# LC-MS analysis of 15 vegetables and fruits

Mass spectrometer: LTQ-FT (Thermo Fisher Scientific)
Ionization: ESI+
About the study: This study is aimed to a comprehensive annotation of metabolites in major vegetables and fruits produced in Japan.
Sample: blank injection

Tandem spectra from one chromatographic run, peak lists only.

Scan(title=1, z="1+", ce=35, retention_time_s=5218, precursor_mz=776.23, masses=[249.26,250.79,265.07,267.01,281.10,305.98,325.15,340.92,355.08,370.89,388.72,417.59,429.18,435.60,445.07,465.15,503.02,505.18,507.17,513.68,518.96,709.46,733.66,740.44,741.15,741.80,757.59,767.80], heights=[72,82,91,102,501,38,55,306,88,183,40,47,319,48,301,52,547,32,63,58,99,50,51,1000,157,32,54,57])

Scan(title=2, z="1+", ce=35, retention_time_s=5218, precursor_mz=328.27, masses=[96.89,109.04,110.98,128.90,129.94,140.96,142.99,143.90,158.06,170.04,184.26,199.10,200.13,212.24,213.17,214.15,227.00,227.94,249.18,250.20,279.23,282.27,292.22,297.01,300.21,310.15,311.20,328.03], heights=[19,12,23,19,35,18,15,36,10,22,13,12,29,18,22,36,20,37,25,82,24,97,54,24,26,1000,25,17])

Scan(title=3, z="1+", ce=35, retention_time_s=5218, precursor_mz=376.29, masses=[119.03,120.67,145.80,150.82,175.08,178.93,191.28,195.30,226.55,229.15,241.10,269.20,275.27,289.98,291.66,305.31,308.46,324.62,327.15,332.71,335.27,341.10,341.74,344.21,349.12,354.22,358.19,359.10], heights=[93,63,95,60,105,107,100,59,55,155,71,109,78,77,60,530,237,55,832,66,142,716,53,106,71,136,1000,346])

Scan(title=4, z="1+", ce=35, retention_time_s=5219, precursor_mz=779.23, masses=[249.17,249.93,266.99,272.98,281.00,310.20,328.14,342.92,358.18,371.06,419.16,433.48,438.92,446.98,503.00,504.91,505.87,521.84,639.28,677.14,691.89,705.22,719.93,730.79,742.69,743.36,744.05,761.36], heights=[271,300,479,320,1000,408,275,377,845,636,288,260,377,600,824,511,843,498,244,374,394,325,408,353,413,674,500,343])

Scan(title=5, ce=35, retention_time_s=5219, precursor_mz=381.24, masses=[144.70,193.15,197.11,223.15,249.13,264.92,267.10,281.05,283.00,287.44,293.35,302.96,308.33,310.56,323.28,335.71,336.80,337.46,338.68,339.86,345.45,349.24,351.32,353.37,358.47,363.16,364.15,372.75], heights=[13,20,10,20,15,32,16,13,12,11,12,22,483,13,18,15,10,10,14,17,37,14,20,43,18,1000,22,14])

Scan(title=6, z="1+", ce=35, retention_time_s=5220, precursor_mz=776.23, masses=[249.17,250.96,267.03,269.22,281.03,296.92,298.72,325.07,326.99,341.13,355.16,358.94,370.37,370.98,388.84,415.26,429.13,445.04,502.87,510.29,518.74,730.28,740.02,740.78,756.05,757.54,758.44,759.21], heights=[152,69,132,78,447,72,111,76,73,283,171,40,96,356,132,57,406,173,627,41,48,57,292,1000,48,249,154,65])

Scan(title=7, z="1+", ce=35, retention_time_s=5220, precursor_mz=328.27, masses=[94.82,96.96,110.93,114.93,122.98,129.11,129.87,132.82,143.00,144.02,155.26,156.05,169.05,170.12,183.05,200.16,212.98,214.03,228.00,249.16,250.23,279.30,282.12,292.16,297.22,300.19,310.16,311.04], heights=[16,15,22,12,16,31,17,17,14,13,12,27,12,16,12,24,16,22,40,35,81,19,91,45,26,20,1000,13])

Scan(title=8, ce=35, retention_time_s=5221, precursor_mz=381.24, masses=[182.13,193.23,205.05,239.19,248.31,253.13,292.98,301.37,307.07,308.33,309.19,321.36,323.21,325.16,337.29,339.62,345.19,353.46,363.30,364.34,365.19], heights=[11,15,14,10,14,16,14,11,25,360,32,38,46,16,25,22,36,38,1000,34,11])

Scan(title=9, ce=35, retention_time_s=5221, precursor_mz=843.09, masses=[370.02,400.31,422.83,481.54,502.39,507.39,515.56,568.73,583.33,637.61,660.17,671.67,681.50,714.16,725.49,758.82,781.43,795.56,798.40,801.48,806.47,810.86,824.13,825.47,827.28,834.00], heights=[438,173,153,219,323,175,230,219,323,223,520,110,131,366,374,98,436,268,584,325,222,201,1000,154,390,275])

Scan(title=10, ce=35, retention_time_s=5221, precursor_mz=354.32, masses=[129.08,156.89,169.03,224.19,246.02,267.10,269.03,284.75,293.08,294.74,295.37,296.47,308.33,309.51,313.15,317.84,319.53,331.03,336.17,337.39,345.35], heights=[22,22,12,20,10,18,22,15,12,42,45,15,24,11,1000,12,13,354,406,76,13])

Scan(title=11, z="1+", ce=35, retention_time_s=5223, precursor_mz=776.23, masses=[253.06,266.88,280.95,282.06,282.68,283.30,296.93,341.13,355.98,357.16,371.37,373.07,388.97,429.03,430.96,446.08,502.92,503.81,504.46,505.08,518.74,526.13,535.75,742.11,742.72,759.47,760.14,761.42], heights=[189,278,579,574,286,543,166,193,248,245,243,377,203,178,654,188,598,260,392,619,218,154,165,1000,545,317,354,172])

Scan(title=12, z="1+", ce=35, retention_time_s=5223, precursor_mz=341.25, masses=[108.97,110.93,123.00,151.11,174.79,240.11,247.30,249.39,301.26,307.22,325.26], heights=[24,16,23,23,15,18,20,22,34,93,1000])

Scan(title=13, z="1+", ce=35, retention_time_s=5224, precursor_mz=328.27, masses=[97.01,98.00,109.94,111.03,112.06,128.90,129.92,130.99,141.07,143.03,144.06,155.97,169.95,183.04,213.02,214.10,227.10,228.09,249.39,250.13,279.16,282.14,292.30,296.65,297.32,309.05,310.25,310.92], heights=[11,11,12,11,12,22,40,12,10,21,27,21,14,10,26,40,18,53,24,49,26,79,52,13,25,14,1000,18])

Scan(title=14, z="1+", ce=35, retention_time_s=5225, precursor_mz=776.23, masses=[222.88,237.08,281.10,282.03,285.91,296.94,326.00,326.84,341.18,342.21,354.95,355.91,371.08,371.91,428.79,445.07,446.17,468.01,482.38,502.99,504.09,519.69,679.24,730.41,738.69,741.38,741.99,758.69], heights=[97,109,833,316,94,161,111,105,119,265,115,158,332,208,242,199,157,121,126,160,661,348,92,176,98,1000,340,208])

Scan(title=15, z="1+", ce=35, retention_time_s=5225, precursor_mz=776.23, masses=[247.15,251.02,267.13,268.13,280.96,281.82,283.12,291.21,328.32,341.05,354.94,356.91,388.67,429.07,430.61,431.25,446.93,502.97,504.07,504.92,521.22,540.21,733.27,741.40,742.41,750.14,759.45,766.24], heights=[139,204,238,130,729,183,393,189,192,197,211,384,155,150,527,221,282,264,177,496,125,167,179,134,1000,161,346,260])

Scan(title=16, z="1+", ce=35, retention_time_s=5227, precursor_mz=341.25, masses=[108.86,111.02,123.05,134.96,137.02,175.02,247.21,249.30,269.34,297.01,301.28,307.39,325.21], heights=[27,16,27,15,13,18,34,14,14,15,41,50,1000])

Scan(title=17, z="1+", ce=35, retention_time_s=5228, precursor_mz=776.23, masses=[267.01,267.83,281.03,282.00,297.00,298.12,341.78,354.81,356.13,370.75,372.04,423.26,429.31,430.21,445.72,502.94,503.93,518.65,519.77,688.28,689.36,732.87,737.53,738.96,741.00,741.65,758.74,759.36], heights=[326,102,544,302,98,302,214,192,256,473,288,159,217,419,152,312,713,102,365,118,132,292,128,132,884,1000,389,219])

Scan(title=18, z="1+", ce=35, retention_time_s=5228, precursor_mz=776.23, masses=[265.17,267.04,268.16,281.16,282.01,282.96,297.05,324.95,341.11,342.02,370.96,429.12,430.20,431.01,447.16,469.13,502.78,503.80,505.03,563.46,601.47,614.45,619.56,723.04,731.89,742.48,758.70,759.32], heights=[203,100,88,825,80,330,140,97,198,151,178,300,116,267,235,87,246,102,971,87,109,141,87,124,99,1000,148,280])

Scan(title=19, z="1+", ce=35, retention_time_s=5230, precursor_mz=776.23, masses=[221.11,265.12,267.14,268.10,280.32,281.08,282.05,298.04,341.14,355.25,356.13,359.05,370.93,372.07,429.19,429.98,431.31,444.89,502.89,503.99,511.74,519.25,688.53,730.38,740.56,741.33,758.30,759.00], heights=[63,121,64,114,75,486,345,58,60,124,81,76,112,83,112,121,49,59,210,320,87,91,74,58,225,1000,142,162])

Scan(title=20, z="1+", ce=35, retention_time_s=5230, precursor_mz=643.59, masses=[211.21,265.09,303.22,308.30,309.13,335.38,336.37,337.43,365.07,372.09,383.59,391.21,434.15,463.50,486.71,495.26,541.22,548.46,585.30,593.96,595.02,597.85,598.61,607.11,616.36,625.54,626.43,643.27], heights=[155,98,61,80,83,1000,388,66,81,84,76,92,111,73,69,109,94,67,92,67,66,186,68,150,77,479,158,150])

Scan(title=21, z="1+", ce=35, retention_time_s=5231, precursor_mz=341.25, masses=[109.00,120.88,122.98,135.04,185.08,189.14,247.25,249.28,301.16,307.33,325.17,326.16], heights=[22,13,15,12,10,10,39,13,45,89,1000,16])

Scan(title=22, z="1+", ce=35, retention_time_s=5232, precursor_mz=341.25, masses=[107.01,108.91,120.96,132.95,134.97,143.02,146.98,149.06,157.05,159.08,163.10,169.01,173.05,182.98,187.00,205.12,223.19,245.14,247.28,259.19,295.20,299.22,305.25,313.38,323.21], heights=[14,17,49,13,39,16,13,30,18,10,11,13,18,20,22,12,18,28,83,11,15,38,38,10,1000])

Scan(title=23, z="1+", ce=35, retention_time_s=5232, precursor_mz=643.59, masses=[284.12,307.15,308.51,335.39,336.38,353.08,404.95,420.94,435.42,444.32,495.22,527.58,529.07,542.60,555.60,556.58,559.63,568.62,570.31,596.70,599.15,605.10,607.30,609.40,625.31,626.02,629.29,634.17], heights=[185,75,146,664,519,150,68,60,75,82,66,62,93,78,220,173,91,90,68,151,102,65,84,77,1000,319,70,308])

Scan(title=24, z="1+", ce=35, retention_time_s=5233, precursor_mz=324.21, masses=[212.09,268.09,306.01], heights=[23,1000,27])

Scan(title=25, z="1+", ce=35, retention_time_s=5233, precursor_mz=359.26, masses=[122.73,137.09,146.96,149.14,150.86,155.15,163.09,165.04,191.19,203.16,232.09,246.18,247.18,248.25,251.23,265.33,269.49,270.54,309.96,312.62,315.19,318.05,323.38,331.13,332.13,341.23,342.13,359.45], heights=[13,15,20,44,12,11,18,21,32,12,17,12,52,13,257,123,13,13,13,14,22,15,31,11,14,1000,24,15])

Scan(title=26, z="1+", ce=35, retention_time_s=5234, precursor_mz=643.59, masses=[325.32,334.98,335.86,336.67,354.16,370.48,391.44,417.25,430.77,444.77,445.57,446.74,483.46,495.02,513.59,515.56,541.03,576.42,583.43,585.32,589.43,594.09,597.07,606.78,611.18,625.27,626.37,643.59], heights=[138,96,1000,388,146,137,234,163,104,92,93,165,217,148,120,88,101,108,161,108,133,101,222,93,172,684,151,143])

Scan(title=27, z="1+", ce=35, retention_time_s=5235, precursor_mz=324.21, masses=[212.02,268.11,306.21], heights=[29,1000,18])

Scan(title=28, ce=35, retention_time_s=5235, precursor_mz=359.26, masses=[108.94,121.02,132.90,134.79,149.14,151.01,177.22,178.89,191.13,224.88,232.98,235.34,251.26,263.16,265.21,269.59,275.29,281.40,287.15,296.29,315.14,315.88,317.35,318.29,323.23,339.21,341.23,344.05], heights=[29,27,17,36,22,27,13,14,14,12,26,12,179,46,108,12,19,18,21,15,43,18,13,16,61,15,1000,23])

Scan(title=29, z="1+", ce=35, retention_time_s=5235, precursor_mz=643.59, masses=[254.83,335.44,336.41,337.49,357.23,358.36,370.78,411.44,440.33,473.65,481.55,499.21,501.33,541.38,550.55,568.11,569.43,576.62,580.16,595.03,597.97,599.47,602.86,609.23,625.27,626.77,627.51,635.65], heights=[158,515,632,216,121,334,237,146,163,260,132,109,158,135,218,533,140,196,306,166,243,136,185,245,179,1000,572,417])

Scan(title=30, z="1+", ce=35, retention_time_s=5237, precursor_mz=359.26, masses=[120.92,122.90,125.02,134.95,149.12,150.89,173.05,216.16,233.35,245.04,247.15,251.25,258.99,265.31,266.06,268.87,271.11,271.77,272.83,285.13,299.17,313.21,315.21,317.90,323.22,331.34,341.16,344.17], heights=[11,14,19,41,12,22,23,11,15,20,22,139,11,79,13,28,17,10,16,21,12,21,23,12,82,17,1000,10])

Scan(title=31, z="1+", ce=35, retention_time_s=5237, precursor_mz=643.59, masses=[282.57,297.38,309.31,318.21,336.26,373.23,379.36,385.44,411.20,416.23,427.03,429.26,438.34,478.71,483.44,519.33,537.26,562.80,571.02,573.28,584.17,595.26,598.20,600.47,608.74,626.10,627.15,628.65], heights=[424,296,269,363,875,311,213,400,561,292,302,239,415,416,240,230,283,426,232,433,391,475,224,205,257,1000,453,372])

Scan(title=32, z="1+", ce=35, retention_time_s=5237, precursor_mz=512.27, masses=[158.62,164.86,178.13,186.10,195.12,222.00,224.50,238.96,305.14,326.23,327.37,337.06,367.06,393.90,400.18,429.03,437.70,447.05,463.10,467.18,468.09,470.38,476.21,481.31,483.28,494.21,495.17,509.99], heights=[95,185,155,90,221,81,110,105,166,73,115,133,105,173,101,87,87,113,211,153,571,90,743,523,73,748,1000,89])

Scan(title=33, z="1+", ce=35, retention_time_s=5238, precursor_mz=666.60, masses=[213.02,260.92,293.31,306.14,337.29,352.53,393.42,395.26,399.37,404.10,417.28,425.49,443.00,461.13,469.34,481.13,507.61,523.32,551.49,592.95,610.79,621.45,622.23,640.56,644.12,647.35,649.40,650.70], heights=[115,125,92,84,128,95,140,94,199,80,74,111,109,96,318,108,122,164,109,79,97,162,157,180,105,252,1000,137])

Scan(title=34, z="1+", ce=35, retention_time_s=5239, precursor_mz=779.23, masses=[249.14,267.11,280.91,282.13,283.08,284.03,324.89,355.42,372.06,374.24,388.83,429.84,430.97,432.04,446.87,447.91,464.43,503.18,503.87,504.90,505.88,578.24,599.05,727.52,737.30,743.66,760.84,761.69], heights=[141,160,471,256,414,347,118,166,190,139,136,359,156,328,197,144,155,163,180,317,502,131,142,156,399,1000,348,171])

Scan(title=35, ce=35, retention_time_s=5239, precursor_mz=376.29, masses=[121.02,122.88,138.95,153.02,156.93,163.05,175.02,183.09,187.03,237.19,246.40,250.19,294.97,305.34,308.46,313.07,316.14,327.10,335.06,337.27,341.19,345.09,352.48,353.17,358.09,359.01,361.90,366.77], heights=[100,69,81,114,77,81,115,108,63,63,70,78,89,636,178,137,150,307,145,77,1000,267,113,77,911,502,108,108])

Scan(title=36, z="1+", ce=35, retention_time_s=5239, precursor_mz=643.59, masses=[192.95,239.44,273.10,327.28,335.34,336.45,337.45,411.01,412.06,429.17,469.42,487.35,540.41,553.99,559.09,561.31,571.60,575.57,580.73,591.21,598.27,600.73,609.47,611.95,626.09,626.85,627.69,630.67], heights=[98,157,141,204,639,1000,117,283,134,102,150,84,88,112,405,126,91,128,172,163,361,142,747,303,341,776,154,95])

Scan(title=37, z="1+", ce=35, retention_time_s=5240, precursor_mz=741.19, masses=[231.14,236.77,257.06,271.97,312.93,375.32,411.18,412.26,461.49,469.25,502.66,505.29,536.29,556.31,583.06,589.18,593.45,644.03,653.54,669.31,678.38,679.23,695.24,698.31,699.47,722.18,723.14,725.45], heights=[240,205,345,227,163,169,315,207,173,380,163,205,231,178,165,254,732,247,195,281,479,380,523,255,187,1000,903,299])

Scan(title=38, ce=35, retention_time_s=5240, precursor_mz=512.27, masses=[227.03,239.16,247.23,252.12,283.23,292.74,307.19,310.94,324.07,325.16,354.91,370.57,371.33,373.32,376.77,382.15,408.22,414.93,463.29,464.33,467.30,477.11,481.12,491.62,493.56,494.57,495.44,509.12], heights=[156,181,222,188,147,130,122,107,199,186,171,134,241,196,132,128,125,218,276,129,284,151,101,202,819,1000,919,278])

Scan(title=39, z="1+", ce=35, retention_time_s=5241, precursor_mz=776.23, masses=[220.40,249.05,265.28,266.97,281.06,341.07,347.25,354.97,358.74,370.91,415.17,429.06,437.24,445.07,500.76,502.92,518.97,575.54,587.70,703.95,713.58,722.02,739.57,740.62,744.19,752.29,757.73,758.64], heights=[43,103,126,155,644,155,40,312,49,334,42,397,35,360,35,505,78,29,33,32,47,34,97,1000,39,48,102,46])

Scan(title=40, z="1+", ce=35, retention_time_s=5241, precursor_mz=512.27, masses=[149.91,195.05,239.28,288.11,299.33,327.14,329.21,338.34,371.36,395.03,421.25,430.22,433.45,437.70,442.42,453.72,458.48,462.92,467.31,476.12,481.35,484.28,485.50,493.38,494.37,495.14,495.83,503.73], heights=[166,145,141,139,243,135,169,228,139,125,120,158,170,157,442,175,142,161,375,129,300,220,118,219,943,1000,131,400])

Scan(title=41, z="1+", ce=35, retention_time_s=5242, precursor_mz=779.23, masses=[249.00,267.01,281.10,282.04,283.04,348.48,369.33,418.13,431.05,435.19,446.98,448.18,503.90,505.54,506.24,578.68,587.44,664.67,677.36,704.48,720.63,736.78,743.01,743.63,747.50,751.66,761.52,779.03], heights=[355,299,1000,198,506,216,163,234,419,196,187,196,373,379,145,189,227,150,254,150,195,225,352,978,275,285,617,177])

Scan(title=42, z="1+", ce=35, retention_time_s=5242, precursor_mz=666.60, masses=[323.32,337.15,341.38,381.30,397.28,406.33,418.99,444.93,448.30,463.63,469.65,521.50,534.38,547.24,553.57,567.53,604.43,607.52,610.18,611.14,613.97,621.02,621.83,629.31,635.89,649.43,657.22,660.27], heights=[42,52,79,44,41,61,109,76,38,87,73,81,50,46,45,45,105,112,137,46,46,100,51,52,39,1000,68,69])

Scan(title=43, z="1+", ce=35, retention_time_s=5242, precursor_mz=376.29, masses=[114.93,139.10,170.95,195.51,226.43,227.23,267.29,272.13,284.93,287.13,300.11,301.48,305.32,308.35,312.90,319.19,327.22,330.30,331.39,334.73,335.60,340.06,341.26,345.29,346.98,358.14,359.20,374.64], heights=[102,132,101,212,142,66,70,110,180,67,83,84,504,358,128,90,276,164,130,657,145,84,1000,127,74,739,601,102])

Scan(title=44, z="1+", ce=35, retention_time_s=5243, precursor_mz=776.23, masses=[249.00,250.92,266.99,281.02,296.88,325.14,341.04,355.06,370.37,371.00,428.98,444.95,502.90,518.92,524.20,601.50,605.83,619.26,650.08,661.70,708.51,725.86,729.72,740.07,740.76,744.22,757.78,759.06], heights=[79,90,116,793,55,64,35,251,64,145,303,205,864,64,39,31,27,45,68,36,32,27,75,359,1000,58,90,37])

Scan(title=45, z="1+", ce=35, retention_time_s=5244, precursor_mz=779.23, masses=[222.71,267.37,269.17,280.93,281.95,283.26,284.11,327.21,342.98,358.05,370.79,371.87,373.09,430.09,431.98,445.01,445.97,504.91,505.97,522.07,535.33,665.37,721.43,732.29,734.36,743.49,758.45,760.39], heights=[118,95,119,273,175,114,94,287,106,102,212,144,108,158,288,110,137,208,443,134,94,94,126,189,164,1000,117,240])

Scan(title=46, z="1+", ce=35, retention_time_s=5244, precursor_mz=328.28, masses=[96.84,110.92,124.09,128.94,130.00,140.94,142.12,142.89,143.87,146.95,155.00,156.10,199.99,213.09,214.10,227.11,228.11,249.47,250.24,268.14,279.17,282.22,292.14,297.17,300.14,310.18,311.16,327.95], heights=[17,22,17,47,25,13,17,18,16,12,28,25,19,23,66,19,72,41,81,19,13,87,50,38,27,1000,30,27])

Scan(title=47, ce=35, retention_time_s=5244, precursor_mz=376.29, masses=[135.13,150.02,160.76,169.94,251.37,263.32,287.40,290.27,300.90,304.67,305.38,308.35,313.01,317.37,322.80,326.89,330.30,330.91,332.08,335.13,340.43,341.29,349.35,352.85,358.28,359.06,367.21,375.89], heights=[77,190,70,87,82,76,142,135,117,198,271,186,85,132,119,635,132,343,82,144,457,891,87,70,1000,358,234,137])

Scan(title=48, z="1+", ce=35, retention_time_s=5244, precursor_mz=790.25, masses=[225.08,265.20,267.04,281.06,296.94,298.35,325.12,341.02,354.99,370.96,429.05,445.03,503.12,506.04,518.79,558.09,581.62,592.32,601.29,615.44,631.08,661.11,725.73,743.59,744.25,753.66,771.39,780.74], heights=[80,111,364,1000,86,88,98,343,393,936,291,376,650,96,143,103,87,97,95,123,128,78,122,234,91,169,150,269])

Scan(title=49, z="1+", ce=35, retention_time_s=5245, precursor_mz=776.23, masses=[223.06,260.05,265.12,266.94,270.71,281.00,296.91,298.69,333.07,341.10,354.83,371.08,429.03,445.03,502.95,518.62,559.30,587.25,601.24,714.40,723.91,728.35,731.43,734.36,740.05,740.76,745.00,758.21], heights=[59,35,145,80,45,690,246,83,45,343,229,381,445,285,854,85,49,40,66,41,145,86,39,45,754,1000,123,78])

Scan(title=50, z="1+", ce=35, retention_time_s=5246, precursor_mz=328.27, masses=[94.85,122.99,128.79,129.94,140.90,144.02,156.01,157.02,169.03,170.05,200.02,213.12,214.06,216.10,227.09,228.02,232.16,250.24,267.98,279.08,282.24,292.25,293.23,297.10,300.23,310.15,311.09,328.16], heights=[16,18,32,20,19,20,22,16,12,19,19,31,41,14,15,50,12,64,22,15,78,55,13,34,25,1000,27,15])

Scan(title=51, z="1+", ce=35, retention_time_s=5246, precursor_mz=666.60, masses=[208.95,220.12,311.36,344.72,371.18,417.54,449.35,457.36,469.52,483.46,504.11,509.72,535.02,562.48,569.14,577.57,593.12,607.67,611.42,621.14,626.09,629.16,631.17,636.99,644.12,649.48,650.83,663.50], heights=[57,88,92,190,56,125,54,72,63,55,92,70,46,97,89,49,65,139,85,72,66,85,197,97,170,1000,47,60])
